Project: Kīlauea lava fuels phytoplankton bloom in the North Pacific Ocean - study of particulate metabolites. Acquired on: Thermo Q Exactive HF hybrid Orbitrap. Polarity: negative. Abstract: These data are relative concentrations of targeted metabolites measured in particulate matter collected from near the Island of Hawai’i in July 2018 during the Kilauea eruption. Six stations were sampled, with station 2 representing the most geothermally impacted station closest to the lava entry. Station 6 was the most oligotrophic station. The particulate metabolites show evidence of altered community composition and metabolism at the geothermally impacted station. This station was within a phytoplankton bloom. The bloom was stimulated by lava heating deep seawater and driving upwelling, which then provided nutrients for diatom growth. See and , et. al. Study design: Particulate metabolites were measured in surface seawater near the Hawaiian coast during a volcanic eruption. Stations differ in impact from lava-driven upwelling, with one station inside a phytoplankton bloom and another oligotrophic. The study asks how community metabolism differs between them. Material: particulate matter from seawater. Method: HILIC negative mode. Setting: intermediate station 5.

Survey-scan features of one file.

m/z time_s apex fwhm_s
135.9442 538 1.1e5 51
61.0072 538 9.5e4 11
223.8937 539 9.9e4 23
176.8491 539 7.5e4 10
107.0352 542 2.3e5 10
109.0397 542 1.8e5 9
60.9666 542 1.4e5 14
118.9652 542 6.4e4 10
258.7825 543 1.2e5 11
218.8960 543 1.2e5 20
260.7809 543 5.5e4 6
61.0022 544 3.3e5 6
239.1402 544 9.8e4 38
308.6765 544 9.5e4 6
196.8975 544 8.9e4 15
61.0101 544 8.6e4 7
129.0911 544 7.8e4 18
72.9919 544 6.8e4 6
299.6855 544 3.1e5 57
268.0715 544 1.6e5 13
560.8767 544 1.0e5 8
160.9785 544 8.3e4 26
256.7847 544 5.5e4 6
256.0862 545 1.6e5 81
133.9842 545 1.4e5 24
227.6884 545 1.1e5 10
104.9852 545 6.3e4 35
157.0117 545 6.3e4 5
121.0285 546 1.3e5 43
121.0990 546 1.2e5 11
268.7400 546 5.9e4 8
61.1147 547 3.2e5 28
283.6376 547 8.6e4 34
61.0160 547 8.4e4 6
114.0550 547 8.1e4 13
171.1383 547 8.0e4 13
130.9827 547 7.6e4 18
283.6294 547 7.5e4 36
148.1124 547 5.4e4 17
154.0865 548 9.7e4 5
191.9753 548 6.0e4 10
151.0253 549 1.0e5 11
96.9837 549 9.0e4 50
98.0236 549 7.1e4 20
116.9489 549 6.7e4 17
257.7340 550 2.9e5 7
190.9745 550 1.4e5 14
127.8963 550 9.7e4 18
259.7318 551 3.3e5 7
125.8992 551 2.2e5 14
148.9610 551 1.6e5 15
261.7297 551 1.1e5 6
61.0070 551 1.1e5 14
282.0847 551 1.1e5 12
136.9571 551 7.4e4 10
206.9521 551 6.9e4 7
176.8167 552 3.3e5 11
128.0343 552 7.2e4 16
180.8124 553 3.1e5 9
213.7836 553 2.6e5 6
215.7812 553 1.8e5 8
60.9565 553 1.6e5 30
61.0358 553 1.3e5 19
152.9704 553 8.4e4 8
242.1037 553 6.3e4 10
182.8102 553 4.0e4 6
134.9809 554 1.7e5 26
211.7859 554 1.3e5 6
194.9054 554 1.3e5 11
107.0352 554 8.4e4 8
214.7830 554 6.5e4 11
211.2817 554 6.4e4 17
116.9275 555 2.2e5 16
350.8675 555 1.6e5 9
239.1130 555 8.3e4 18
146.0450 555 7.7e4 8
293.1762 555 7.7e4 20
136.8766 556 1.2e5 14
60.9570 557 1.3e5 15
138.8744 557 1.2e5 17
201.1127 557 8.2e4 9
208.9402 557 7.3e4 16
91.0290 557 5.2e4 6
171.8308 558 3.2e5 22
166.9273 558 6.5e4 18
87.0076 558 6.3e4 14
137.9395 558 5.4e4 10
412.1478 559 1.3e5 9
61.0168 559 1.3e5 8
165.0186 559 1.2e5 38
152.9259 559 8.6e4 28
84.0079 559 6.6e4 36
239.1068 560 4.2e4 6
173.8281 561 1.0e5 17
212.9286 561 4.7e4 6
135.8939 562 1.9e5 37
137.8909 562 8.7e4 20
112.9981 562 5.8e4 11
137.0347 562 4.0e4 6
60.8694 563 2.9e5 6
170.8326 563 1.9e5 20
226.9069 563 6.4e4 18
130.9563 563 5.8e4 7
199.1698 563 4.5e4 9
101.0233 563 4.1e4 7
150.9496 564 1.8e5 27
60.9765 564 1.0e5 9
61.0082 564 9.3e4 17
172.8298 564 8.8e4 18
61.0096 564 7.8e4 26
168.8355 565 8.9e4 36
173.8418 566 7.9e4 18
61.0029 567 1.3e5 18
182.9296 567 9.2e4 20
60.8694 567 2.9e5 5
245.0862 567 1.6e5 19
61.0169 567 9.5e4 7
174.8281 567 5.9e4 9
253.0932 568 9.9e4 11
61.0359 568 9.4e4 20
150.0553 569 6.8e4 16
152.9469 570 9.0e4 32
61.0107 570 7.3e4 27
159.9046 571 3.4e5 39
338.0060 571 7.5e4 26
170.9366 571 4.8e4 22
289.0699 572 2.3e5 14
291.0671 572 8.4e4 13
414.1640 572 6.9e4 11
141.0660 573 7.3e4 11
350.8676 573 6.6e4 14
228.9044 573 6.0e4 22
106.0399 574 3.0e5 15
232.9012 574 2.4e5 24
108.9364 574 1.9e5 55
188.9029 574 9.1e4 29
190.9000 574 8.3e4 30
109.0396 574 5.8e4 9
158.9082 575 1.6e5 27
215.0326 575 1.4e5 15
231.9042 575 1.1e5 25
234.8984 575 6.5e4 6
196.8012 575 5.4e4 15
129.0911 575 5.2e4 13
340.0030 576 9.4e4 10
168.0495 576 8.0e4 16
60.9767 576 6.9e4 5
60.9793 576 5.5e4 20
217.0295 576 5.3e4 10
227.6900 577 9.3e4 10
233.9011 577 6.4e4 14
60.8695 578 2.5e5 10
136.8798 578 1.8e5 12
162.8382 578 4.9e4 8
180.8590 578 4.5e4 7
168.8316 578 4.5e4 11
101.0233 578 4.1e4 13
93.9596 578 1.2e5 53
98.0236 579 6.0e4 6
60.9830 580 3.4e5 15
208.8428 580 3.2e5 27
207.8463 580 1.3e5 26
189.8801 580 9.5e4 24
205.8493 580 9.0e4 25
116.9166 580 4.2e4 9
232.8006 581 5.3e4 18
270.7595 582 9.7e4 30
230.8033 583 2.6e5 31
113.9227 583 1.9e5 10
214.8588 583 1.2e5 47
184.8935 583 7.6e4 46
60.9744 583 6.1e4 10
256.2364 583 5.7e4 18
192.8054 583 5.0e4 8
186.8822 584 3.1e5 58
268.7621 584 1.0e5 21
178.8333 584 8.9e4 36
186.8906 584 6.1e4 18
214.0806 585 1.1e5 19
187.8829 585 9.9e4 33
317.7389 585 8.3e4 18
325.7276 585 7.3e4 19
216.8561 585 6.7e4 34
128.9182 585 4.6e4 8
266.7649 585 4.5e4 6
284.7681 586 1.0e5 23
292.8684 586 8.2e4 48
229.8070 587 2.1e5 31
290.8712 587 1.4e5 32
211.9310 587 8.4e4 58
130.9157 587 6.2e4 5
324.7266 588 1.8e5 22
323.7302 588 1.3e5 25
227.6873 588 8.4e4 18
173.0814 588 6.1e4 5
212.9281 588 5.6e4 7
259.9211 588 5.6e4 5
272.7570 588 5.1e4 19
120.9538 589 1.9e5 54
61.0092 589 5.8e4 13
258.9212 589 2.9e5 44
138.9200 589 1.8e5 23
336.8991 589 1.4e5 22
61.0170 589 7.0e4 9
72.9919 589 6.2e4 20
626.1312 589 5.5e4 27
107.0352 590 1.9e5 7
319.7359 590 1.5e5 18
132.0556 590 1.1e5 14
336.7100 590 8.4e4 18
368.8486 590 7.6e4 35
188.0925 590 6.0e4 9
605.5422 590 6.0e4 60
85.0283 590 5.3e4 11
293.1762 590 5.2e4 13
128.5149 590 4.9e4 10
84.0079 590 4.0e4 8
132.8571 590 4.0e4 10
330.9194 591 2.6e5 37
190.8765 591 2.0e5 38
314.9058 591 1.7e5 25
257.9393 591 9.5e4 82
122.9510 591 9.0e4 40
257.9251 591 8.1e4 25
238.7926 591 7.8e4 33
326.8479 591 7.2e4 16
186.8907 591 5.7e4 25
138.8592 592 1.4e5 42
282.7711 592 1.1e5 22
286.7652 592 8.8e4 21
173.9567 592 7.1e4 19
226.8155 592 6.9e4 7
316.7380 593 1.4e5 20
276.9320 593 1.0e5 17
110.9334 593 8.4e4 54
326.7239 593 7.2e4 23
334.7127 593 6.5e4 14
371.8692 593 4.5e4 7
240.7896 594 1.4e5 26
308.8601 594 1.0e5 20
131.0352 594 9.3e4 8
130.5035 594 6.8e4 19
626.1569 594 5.9e4 52
212.8617 595 1.1e5 12
115.0390 595 4.9e4 6
214.9368 596 1.4e5 20
329.9231 596 7.5e4 13
310.8574 596 5.3e4 16
192.8738 596 5.0e4 7
338.7069 596 5.0e4 14
306.8630 596 4.9e4 17
180.0442 596 4.6e4 7
128.8637 597 7.8e4 22
291.8715 597 6.3e4 6
61.0073 599 5.5e4 12
605.5180 599 5.0e4 49
78.9657 599 4.9e4 9
171.0657 599 1.4e5 10
311.9124 599 1.0e5 36
127.0755 599 7.4e4 17
130.5031 599 7.1e4 11
311.9024 599 6.2e4 22
331.0478 599 4.9e4 7
209.9338 600 1.9e5 53
212.9397 600 1.5e5 22
194.8035 600 1.3e5 69
60.9827 601 1.9e5 6
95.9566 601 7.7e4 39
259.9211 601 7.4e4 20
171.9138 601 5.2e4 27
138.0187 601 5.1e4 14
212.9477 602 1.8e5 14
170.9962 602 1.4e5 48
110.8979 602 4.2e4 5
233.9242 603 2.6e5 47
287.9118 603 1.9e5 45
172.9104 603 7.2e4 67
312.8997 603 4.8e4 13
187.0970 604 3.4e5 8
130.9159 604 8.6e4 15
132.9132 604 4.1e4 6
242.7867 605 1.0e5 27
214.9450 605 1.0e5 11
169.9166 605 6.9e4 60
268.9018 606 1.7e5 40
112.9982 606 6.8e4 49
130.5034 606 6.5e4 16
128.5152 606 6.1e4 16
430.8358 606 5.3e4 18
112.9845 607 6.8e4 66
234.9289 607 5.3e4 22
215.0327 608 4.5e4 8
292.8918 609 2.9e5 45
433.9258 609 2.1e5 10
370.8691 609 1.6e5 46
60.9831 609 1.5e5 20
95.9790 609 1.1e5 16
168.0659 609 1.0e5 9
289.9091 609 8.0e4 47
220.0487 609 7.6e4 23
173.9568 609 6.8e4 6
72.9919 609 4.3e4 23
302.0290 610 2.8e5 11
364.8897 610 2.7e5 47
341.9999 610 2.7e5 9
154.9466 610 2.6e5 56
182.0817 610 1.6e5 11
442.8676 610 9.1e4 24
285.0457 610 8.5e4 16
204.8251 610 4.4e4 7
310.9025 610 2.6e5 45
167.0580 610 1.2e5 11
200.0925 611 2.0e5 10
431.9288 611 1.4e5 7
171.9139 611 5.8e4 14
294.8886 611 5.2e4 17
226.0720 612 1.6e5 9
270.8988 612 8.9e4 54
128.5152 612 6.9e4 9
280.0597 612 5.7e4 10
132.8570 612 4.5e4 13
290.9062 613 5.3e4 40
196.8012 614 9.6e4 41
157.1227 614 5.1e4 8
138.9200 615 2.7e5 24
245.0434 615 1.5e5 19
130.5035 615 9.6e4 16
128.5153 615 9.1e4 6
214.0811 615 5.8e4 16
132.4917 615 4.2e4 6
293.8913 616 8.5e4 29
210.8400 616 6.1e4 9
257.9251 617 6.5e4 12
133.8832 617 6.4e4 27
247.0607 618 8.6e4 28
96.9271 618 4.0e4 6
626.1316 618 3.7e4 8
156.9960 619 6.5e4 20
247.0405 619 5.6e4 18
366.8867 620 1.4e5 45
291.0670 620 1.0e5 8
197.9579 620 3.4e4 6
289.0699 621 2.7e5 11
346.8798 621 1.1e5 39
60.9831 621 7.7e4 18
135.9201 621 6.7e4 19
252.9419 621 5.4e4 11
83.0239 621 2.3e5 22
234.9216 621 1.7e5 51
130.8603 621 9.3e4 38
357.9553 621 4.3e4 15
331.9196 621 3.6e4 4
168.8357 621 3.3e4 6
365.8893 622 7.4e4 36
116.9166 622 6.3e4 31
128.5150 623 7.5e4 8
95.9190 623 5.5e4 27
115.9198 625 7.0e4 36
311.9123 625 5.1e4 12
89.9684 626 8.7e4 17
308.8779 626 8.1e4 8
306.8808 626 7.0e4 9
107.0352 627 1.4e5 14
60.9569 627 3.5e4 10
250.9315 628 7.0e4 7
371.8690 628 5.4e4 14
155.0107 628 5.0e4 6
312.8997 628 4.4e4 14
430.8359 629 5.1e4 14
187.0607 630 6.5e4 10
259.9210 630 3.3e4 6
113.9228 631 2.8e5 67
133.2807 631 5.5e4 25
192.8056 631 5.1e4 38
96.9210 632 1.1e5 56
260.7611 632 5.9e4 15
137.9394 633 4.4e4 10
232.9013 633 3.9e4 8
287.1253 633 2.5e5 9
128.5153 633 1.0e5 16
108.9009 633 7.2e4 62
105.0182 634 5.1e4 6
138.0187 634 4.5e4 8
210.8399 634 3.5e4 6
356.9836 635 4.5e4 7
357.9551 635 4.1e4 8
311.9121 636 5.3e4 19
132.9135 636 5.3e4 32
127.8965 636 4.3e4 13
215.0325 638 1.2e5 30
167.0126 640 6.7e4 14
407.0003 640 4.7e4 5
205.8492 641 4.7e4 8
283.1303 642 2.6e5 10
198.9538 642 1.8e5 34
160.0274 642 4.2e4 6
128.9992 642 4.2e4 18
265.1197 644 1.4e5 10
385.0666 644 5.9e4 8
130.9984 644 4.3e4 13
